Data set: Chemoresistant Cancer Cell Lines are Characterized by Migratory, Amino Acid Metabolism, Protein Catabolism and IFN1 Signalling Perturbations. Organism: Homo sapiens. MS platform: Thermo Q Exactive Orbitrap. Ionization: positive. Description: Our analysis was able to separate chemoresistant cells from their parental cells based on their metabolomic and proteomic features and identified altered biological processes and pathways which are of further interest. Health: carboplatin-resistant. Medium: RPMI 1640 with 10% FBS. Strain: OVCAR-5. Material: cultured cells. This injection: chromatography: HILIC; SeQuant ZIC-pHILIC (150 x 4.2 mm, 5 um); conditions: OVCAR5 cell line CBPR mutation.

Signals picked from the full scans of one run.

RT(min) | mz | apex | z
9.54 | 146.9645 | 9.2e5 | -
9.54 | 90.0914 | 8.1e5 | -
9.54 | 233.8906 | 6.8e5 | -
9.55 | 210.0502 | 1.6e6 | -
9.55 | 235.0804 | 1.3e6 | -
9.55 | 316.1365 | 9.5e5 | -
9.55 | 249.1848 | 8.2e5 | -
9.55 | 200.0919 | 7.3e5 | -
9.55 | 88.0757 | 6.4e5 | -
9.57 | 120.0657 | 1.3e6 | -
9.57 | 212.1162 | 1.2e6 | -
9.58 | 144.9632 | 3.0e6 | -
9.58 | 246.0431 | 1.9e6 | -
9.58 | 146.9926 | 1.7e6 | -
9.58 | 146.9591 | 1.5e6 | -
9.58 | 378.1771 | 1.4e6 | -
9.58 | 215.0354 | 1.2e6 | -
9.58 | 289.1180 | 8.7e5 | -
9.58 | 213.1234 | 8.6e5 | -
9.58 | 241.0814 | 7.4e5 | -
9.58 | 600.4044 | 6.7e5 | -
9.58 | 787.6015 | 6.5e5 | -
9.58 | 209.1650 | 6.4e5 | -
9.58 | 114.0916 | 6.2e5 | -
9.58 | 233.8757 | 5.9e5 | -
9.60 | 166.0625 | 1.5e6 | -
9.60 | 215.0940 | 7.7e5 | -
9.61 | 374.7489 | 7.2e5 | -
9.63 | 145.0015 | 2.4e6 | -
9.63 | 332.1691 | 7.6e5 | -
9.63 | 279.1588 | 5.8e5 | -
9.65 | 131.0490 | 1.7e6 | -
9.65 | 214.1000 | 1.5e6 | -
9.65 | 786.5981 | 1.2e6 | -
9.66 | 269.0350 | 3.2e6 | 1
9.66 | 355.1496 | 3.0e6 | -
9.66 | 103.0543 | 2.9e6 | -
9.66 | 118.0653 | 2.2e6 | -
9.66 | 331.1652 | 2.0e6 | -
9.66 | 188.0682 | 1.7e6 | -
9.66 | 212.0741 | 1.4e6 | -
9.66 | 167.0837 | 1.2e6 | -
9.66 | 207.1131 | 1.2e6 | -
9.66 | 241.1544 | 1.0e6 | -
9.66 | 387.2007 | 1.0e6 | -
9.66 | 193.0947 | 7.4e5 | -
9.68 | 91.0542 | 1.1e6 | -
9.68 | 107.0493 | 7.5e5 | -
9.68 | 269.1243 | 6.4e5 | -
9.68 | 158.0917 | 6.4e5 | -
9.69 | 144.9667 | 2.5e6 | -
9.69 | 175.1102 | 1.9e6 | -
9.69 | 166.0671 | 1.8e6 | -
9.69 | 149.0599 | 1.7e6 | -
9.69 | 146.9646 | 1.2e6 | -
9.69 | 156.0768 | 1.1e6 | -
9.69 | 166.0310 | 8.6e5 | -
9.69 | 190.0852 | 7.0e5 | -
9.71 | 295.1289 | 2.6e6 | -
9.71 | 166.1011 | 2.2e6 | -
9.71 | 212.8971 | 1.2e6 | -
9.71 | 191.0744 | 1.2e6 | -
9.71 | 175.1179 | 9.4e5 | -
9.72 | 271.0329 | 1.6e6 | -
9.72 | 212.0534 | 1.0e6 | -
9.72 | 787.6019 | 8.5e5 | -
9.72 | 413.2880 | 7.0e5 | -
9.72 | 701.4908 | 6.0e5 | -
9.74 | 232.1903 | 7.1e5 | -
9.74 | 235.6890 | 6.1e5 | -
9.75 | 144.9631 | 2.8e6 | -
9.75 | 144.9370 | 1.6e6 | -
9.75 | 472.3765 | 8.4e5 | -
9.75 | 146.9340 | 7.9e5 | -
9.78 | 184.1181 | 9.1e5 | -
9.78 | 111.0810 | 7.0e5 | -
9.78 | 236.0727 | 6.1e5 | -
9.80 | 217.0031 | 1.4e6 | -
9.80 | 480.1622 | 7.4e5 | -
9.81 | 189.0737 | 1.1e6 | -
9.81 | 172.1163 | 8.4e5 | -
9.81 | 131.9617 | 7.6e5 | -
9.81 | 355.2230 | 6.4e5 | -
9.81 | 166.9800 | 6.0e5 | -
9.81 | 128.0708 | 5.7e5 | -
9.83 | 188.1757 | 7.3e5 | -
9.83 | 144.9575 | 7.1e5 | -
9.83 | 462.3496 | 6.6e5 | -
9.86 | 228.0977 | 1.8e6 | -
9.86 | 147.0274 | 7.0e5 | -
9.87 | 144.1021 | 1.7e6 | -
9.87 | 269.0746 | 8.1e5 | -
9.87 | 333.8112 | 6.4e5 | -
9.87 | 204.1333 | 6.4e5 | -
9.89 | 186.1240 | 1.1e6 | -
9.89 | 176.0920 | 9.0e5 | -
9.89 | 229.1812 | 7.5e5 | -
9.90 | 158.0814 | 2.3e6 | -
9.90 | 277.2292 | 8.5e5 | -
9.90 | 340.7386 | 6.7e5 | -
9.92 | 385.1013 | 6.2e5 | -
9.95 | 164.0376 | 2.0e6 | -
9.95 | 144.9377 | 1.5e6 | -
9.95 | 130.0598 | 1.4e6 | -
9.95 | 145.0054 | 1.3e6 | -
9.95 | 146.9963 | 9.6e5 | -
9.95 | 227.1874 | 7.0e5 | -
9.95 | 139.0502 | 6.0e5 | -
9.96 | 145.0014 | 2.5e6 | -
9.96 | 144.9626 | 2.0e6 | -
9.96 | 146.0272 | 1.1e6 | -
9.96 | 148.0606 | 1.1e6 | -
9.96 | 146.9630 | 9.3e5 | -
9.96 | 146.9583 | 8.9e5 | -
9.96 | 130.0113 | 6.7e5 | -
9.98 | 245.1496 | 7.9e5 | -
9.98 | 348.7728 | 5.5e5 | -
9.99 | 148.0967 | 2.7e6 | -
9.99 | 112.0506 | 8.6e5 | -
10.01 | 147.0002 | 1.2e6 | -
10.01 | 213.1233 | 6.6e5 | -
10.01 | 239.1389 | 6.4e5 | -
10.01 | 190.1077 | 5.7e5 | -
10.03 | 286.0896 | 1.1e6 | -
10.03 | 130.0308 | 6.7e5 | -
10.03 | 153.8595 | 6.4e5 | -
10.04 | 191.0665 | 1.5e6 | -
10.04 | 312.1110 | 1.4e6 | -
10.04 | 116.0708 | 6.2e5 | -
10.06 | 217.0332 | 5.7e5 | -
10.07 | 227.6771 | 1.2e6 | -
10.09 | 171.1490 | 6.9e5 | -
10.12 | 241.0794 | 1.4e6 | -
10.12 | 131.0463 | 1.2e6 | -
10.12 | 130.0420 | 1.0e6 | -
10.12 | 203.0814 | 9.6e5 | -
10.12 | 213.1326 | 9.5e5 | -
10.12 | 128.0709 | 9.1e5 | -
10.12 | 144.9338 | 7.1e5 | -
10.12 | 416.7789 | 6.6e5 | -
10.12 | 175.1191 | 6.0e5 | -
10.13 | 303.0563 | 1.7e6 | -
10.13 | 159.0651 | 1.5e6 | -
10.13 | 218.0350 | 1.3e6 | -
10.13 | 258.1087 | 9.7e5 | -
10.13 | 331.2542 | 8.9e5 | -
10.15 | 205.1182 | 1.4e6 | -
10.16 | 208.0986 | 1.5e6 | -
10.16 | 131.0474 | 1.1e6 | -
10.16 | 413.2878 | 7.2e5 | -
10.16 | 220.0335 | 6.4e5 | -
10.18 | 343.1895 | 2.8e6 | -
10.18 | 85.0522 | 6.0e5 | -
10.19 | 132.0595 | 1.8e6 | -
10.19 | 276.7277 | 1.7e6 | -
10.19 | 130.0090 | 6.5e5 | -
10.21 | 206.1282 | 1.7e6 | -
10.21 | 144.9593 | 1.5e6 | -
10.21 | 476.3288 | 1.2e6 | -
10.21 | 280.1391 | 7.3e5 | -
10.21 | 476.1355 | 6.2e5 | -
10.22 | 85.0282 | 8.5e5 | -
10.22 | 456.1506 | 7.7e5 | -
10.24 | 454.1525 | 1.3e6 | -
10.24 | 760.5825 | 1.2e6 | -
10.24 | 237.0484 | 9.8e5 | -
10.24 | 344.1924 | 9.2e5 | -
10.25 | 358.2696 | 1.9e6 | -
10.25 | 132.8717 | 1.2e6 | -
10.25 | 455.2048 | 9.8e5 | -
10.25 | 131.3385 | 9.6e5 | -
10.25 | 172.1165 | 8.4e5 | -
10.27 | 405.8064 | 1.6e6 | -
10.27 | 138.1218 | 1.3e6 | -
10.28 | 138.1158 | 2.8e6 | -
10.28 | 235.0503 | 1.9e6 | -
10.28 | 231.0740 | 1.3e6 | -
10.28 | 810.6008 | 8.2e5 | -
10.28 | 504.3273 | 7.7e5 | -
10.28 | 86.0992 | 6.3e5 | -
10.30 | 268.1615 | 2.2e6 | -
10.30 | 324.1104 | 2.1e6 | -
10.30 | 584.4379 | 2.0e6 | -
10.30 | 453.1526 | 1.3e6 | -
10.30 | 326.1083 | 9.4e5 | -
10.30 | 103.9588 | 7.7e5 | -
10.31 | 132.0634 | 3.3e6 | -
10.31 | 132.1291 | 1.0e6 | -
10.31 | 227.6769 | 7.2e5 | -
10.33 | 132.0883 | 3.3e6 | -
10.33 | 139.0978 | 1.3e6 | -
10.33 | 192.0654 | 1.2e6 | -
10.33 | 144.9371 | 8.5e5 | -
10.33 | 187.0715 | 7.1e5 | -
10.34 | 130.0123 | 1.4e6 | -
10.34 | 285.8171 | 8.3e5 | -
10.36 | 452.1006 | 1.2e6 | -
10.36 | 585.4412 | 7.4e5 | -
10.39 | 130.0902 | 1.5e6 | -
10.39 | 85.0522 | 1.1e6 | -
10.42 | 144.9977 | 1.3e6 | -
10.42 | 132.8734 | 5.8e5 | -
10.43 | 701.4920 | 1.6e6 | -
10.43 | 539.1595 | 1.2e6 | -
10.43 | 395.2149 | 9.0e5 | -
10.43 | 146.9606 | 7.7e5 | -
10.43 | 323.0032 | 6.7e5 | -
10.45 | 147.0763 | 2.9e6 | -
10.45 | 410.1166 | 1.9e6 | -
10.45 | 249.1561 | 9.7e5 | -
10.46 | 475.3257 | 3.5e6 | -
10.46 | 193.0584 | 1.9e6 | -
10.46 | 813.2162 | 1.4e6 | -
10.46 | 450.0480 | 1.1e6 | -
10.46 | 452.0450 | 8.4e5 | -
10.46 | 231.1340 | 7.0e5 | -
10.48 | 153.0353 | 8.6e5 | -
10.48 | 198.0433 | 8.3e5 | -
10.49 | 145.0494 | 9.0e5 | -
10.49 | 241.1015 | 8.1e5 | -
10.51 | 141.0659 | 2.1e6 | -
10.51 | 130.0100 | 1.8e6 | -
10.51 | 321.0059 | 8.8e5 | -
10.51 | 472.1754 | 7.0e5 | -
10.51 | 356.2789 | 5.6e5 | -
10.53 | 131.0474 | 2.6e6 | -
10.53 | 194.0847 | 1.8e6 | -
10.53 | 600.4043 | 9.1e5 | -
10.53 | 90.0915 | 8.6e5 | -
10.53 | 235.9255 | 7.9e5 | -
10.53 | 462.3505 | 7.4e5 | -
10.54 | 248.1493 | 2.1e6 | -
10.54 | 116.0708 | 1.2e6 | -
10.54 | 383.2173 | 8.5e5 | -
10.54 | 228.2687 | 5.4e5 | -
10.56 | 104.0707 | 3.2e6 | -
10.56 | 123.0552 | 1.0e6 | -
10.56 | 472.3767 | 7.4e5 | -
10.59 | 261.0867 | 3.2e6 | -
10.59 | 227.1874 | 5.8e5 | -
10.60 | 104.0706 | 2.5e6 | -
10.60 | 130.0694 | 1.8e6 | -
10.60 | 106.0864 | 1.4e6 | -
10.60 | 349.7666 | 1.0e6 | -
10.60 | 322.8277 | 7.6e5 | -
10.60 | 229.1812 | 6.5e5 | -
10.62 | 303.0562 | 2.1e6 | -
10.62 | 189.0871 | 2.0e6 | -
10.62 | 235.0803 | 1.3e6 | -
10.62 | 160.0968 | 1.2e6 | -
10.62 | 454.1518 | 8.4e5 | -
10.62 | 385.1010 | 7.3e5 | -
10.62 | 212.8973 | 7.2e5 | -
10.62 | 324.8654 | 6.5e5 | -
10.63 | 370.2004 | 2.2e6 | -
10.63 | 146.0813 | 1.2e6 | -
10.63 | 164.9818 | 7.6e5 | -
10.65 | 144.9666 | 1.6e6 | -
10.65 | 147.0008 | 9.5e5 | -
10.65 | 414.7802 | 7.5e5 | -
10.65 | 281.1427 | 6.4e5 | -
10.66 | 164.0919 | 2.7e6 | -
10.66 | 234.0968 | 1.6e6 | -
10.66 | 188.1758 | 1.0e6 | -
10.68 | 476.1341 | 1.1e6 | -
10.68 | 201.0868 | 9.2e5 | -
10.68 | 241.1547 | 8.0e5 | -
10.68 | 262.1285 | 7.1e5 | -
10.68 | 131.9617 | 6.5e5 | -
10.69 | 212.1163 | 1.3e6 | -
10.69 | 149.0232 | 7.7e5 | -
10.69 | 760.5852 | 6.2e5 | -
10.71 | 280.1390 | 3.3e6 | -
10.71 | 227.6770 | 1.2e6 | -
10.71 | 258.1083 | 1.1e6 | -
10.71 | 324.8256 | 8.9e5 | -
10.71 | 405.8066 | 8.8e5 | -
10.72 | 134.1058 | 3.6e6 | -
10.72 | 324.1104 | 2.5e6 | 1
10.72 | 144.9616 | 2.3e6 | -
10.72 | 115.0757 | 1.1e6 | -
10.72 | 235.9254 | 1.1e6 | -
10.72 | 92.0583 | 5.8e5 | -
10.74 | 132.0613 | 2.9e6 | -
10.74 | 176.0657 | 1.3e6 | -
10.75 | 311.9653 | 2.2e6 | -
10.75 | 174.1238 | 2.1e6 | -
10.75 | 344.1926 | 2.1e6 | -
10.75 | 175.1193 | 1.4e6 | -
10.75 | 389.2032 | 1.0e6 | -
10.75 | 340.2811 | 1.0e6 | -
10.75 | 557.1796 | 9.3e5 | -
10.75 | 297.0868 | 7.3e5 | -
10.77 | 118.1191 | 2.6e6 | -
10.77 | 455.2048 | 1.9e6 | -
10.77 | 456.2053 | 1.8e6 | -
10.77 | 786.5981 | 1.2e6 | -
10.77 | 237.0483 | 1.2e6 | -
10.77 | 132.1279 | 9.9e5 | -
10.77 | 186.1239 | 8.6e5 | -
10.77 | 188.1281 | 8.1e5 | -
10.77 | 128.0709 | 5.8e5 | -
10.78 | 263.1964 | 3.1e6 | -
10.78 | 223.0326 | 2.9e6 | -
10.78 | 154.0839 | 1.6e6 | -
10.78 | 458.2029 | 1.3e6 | -
10.78 | 514.3121 | 9.3e5 | -
10.78 | 205.0822 | 7.3e5 | -
10.80 | 235.0504 | 2.5e6 | -
10.80 | 309.9672 | 1.9e6 | -
10.80 | 235.1650 | 1.3e6 | -
10.80 | 457.2045 | 1.0e6 | -
10.80 | 535.1972 | 8.7e5 | -
10.81 | 132.1438 | 2.9e6 | -
10.81 | 132.0643 | 2.0e6 | -
10.81 | 145.0295 | 1.1e6 | -
10.81 | 400.8979 | 8.1e5 | -
10.81 | 234.0406 | 7.2e5 | -
10.81 | 104.9590 | 6.6e5 | -
10.83 | 145.0014 | 2.9e6 | -
10.83 | 118.1219 | 1.8e6 | -
10.83 | 358.2700 | 1.5e6 | -
10.83 | 132.1240 | 1.5e6 | -
10.83 | 118.1050 | 1.4e6 | -
10.83 | 147.0007 | 1.2e6 | -
10.83 | 190.0825 | 1.2e6 | -
10.83 | 212.1293 | 8.3e5 | -
10.83 | 192.0242 | 6.6e5 | -
10.84 | 144.9592 | 2.1e6 | -
10.84 | 285.1788 | 1.0e6 | -
10.84 | 375.2389 | 6.2e5 | -
10.86 | 131.9617 | 7.7e5 | -
10.86 | 279.1572 | 6.9e5 | -
10.87 | 181.1126 | 6.1e5 | -
10.89 | 122.0690 | 8.1e5 | -
10.89 | 170.0423 | 7.0e5 | -
10.89 | 322.8274 | 6.6e5 | -
10.90 | 213.1233 | 1.4e6 | -
10.90 | 100.1122 | 5.4e5 | -
10.92 | 102.0663 | 1.1e6 | -
10.93 | 472.3767 | 7.6e5 | -
10.93 | 295.1288 | 6.5e5 | -
10.95 | 186.1239 | 5.6e5 | -
10.96 | 146.9926 | 1.3e6 | -
10.96 | 462.3496 | 8.5e5 | -
10.98 | 106.0500 | 1.8e6 | -
10.98 | 383.2169 | 7.2e5 | -
10.98 | 233.8733 | 5.7e5 | -
10.99 | 323.8505 | 2.1e6 | -
10.99 | 191.1027 | 1.7e6 | -
10.99 | 205.0821 | 1.1e6 | -
10.99 | 145.0263 | 9.9e5 | -
10.99 | 112.0507 | 9.1e5 | -
10.99 | 160.0967 | 6.5e5 | -
11.01 | 502.7112 | 2.0e6 | -
11.01 | 144.9978 | 1.9e6 | -
11.01 | 146.9683 | 1.3e6 | -
11.01 | 285.8169 | 1.2e6 | -
11.01 | 215.0355 | 8.8e5 | -
11.01 | 423.1827 | 7.9e5 | -
11.01 | 244.8784 | 6.8e5 | -
11.02 | 445.1648 | 3.2e6 | -
11.02 | 146.9898 | 9.4e5 | -
11.02 | 146.9962 | 8.1e5 | -
11.02 | 146.9330 | 5.9e5 | -
11.06 | 184.0718 | 6.1e5 | -
11.06 | 234.0961 | 6.0e5 | -
11.06 | 400.1609 | 5.5e5 | -
11.07 | 213.9778 | 3.3e6 | -
11.07 | 178.0862 | 1.4e6 | -
11.07 | 194.0224 | 1.1e6 | -
11.07 | 506.7076 | 9.9e5 | -
11.07 | 300.2038 | 8.9e5 | -
11.07 | 131.0704 | 6.8e5 | -
11.07 | 261.1563 | 6.6e5 | -
11.07 | 147.0762 | 5.6e5 | -
11.09 | 414.7806 | 9.1e5 | -
11.09 | 500.7132 | 9.0e5 | -
11.09 | 229.1813 | 8.6e5 | -
11.09 | 147.0043 | 7.4e5 | -
11.09 | 322.8274 | 7.1e5 | -
11.10 | 417.7747 | 2.2e6 | -
11.10 | 341.9391 | 1.7e6 | -
11.10 | 343.9371 | 1.6e6 | -
11.10 | 504.7092 | 1.6e6 | -
11.10 | 172.0403 | 9.1e5 | -
11.10 | 315.1582 | 7.1e5 | -
11.10 | 416.7786 | 6.9e5 | -
11.10 | 151.0966 | 6.8e5 | -
11.10 | 257.0004 | 6.5e5 | -
11.10 | 249.1847 | 6.3e5 | -
11.12 | 144.9612 | 3.5e6 | -
11.12 | 145.0008 | 3.3e6 | -
11.12 | 139.0503 | 2.0e6 | -
11.12 | 212.1284 | 1.8e6 | -
11.12 | 151.0572 | 1.8e6 | -
11.12 | 146.9591 | 1.6e6 | -
11.12 | 158.0680 | 1.5e6 | -
11.12 | 372.7510 | 6.8e5 | -
11.12 | 432.8705 | 5.9e5 | -
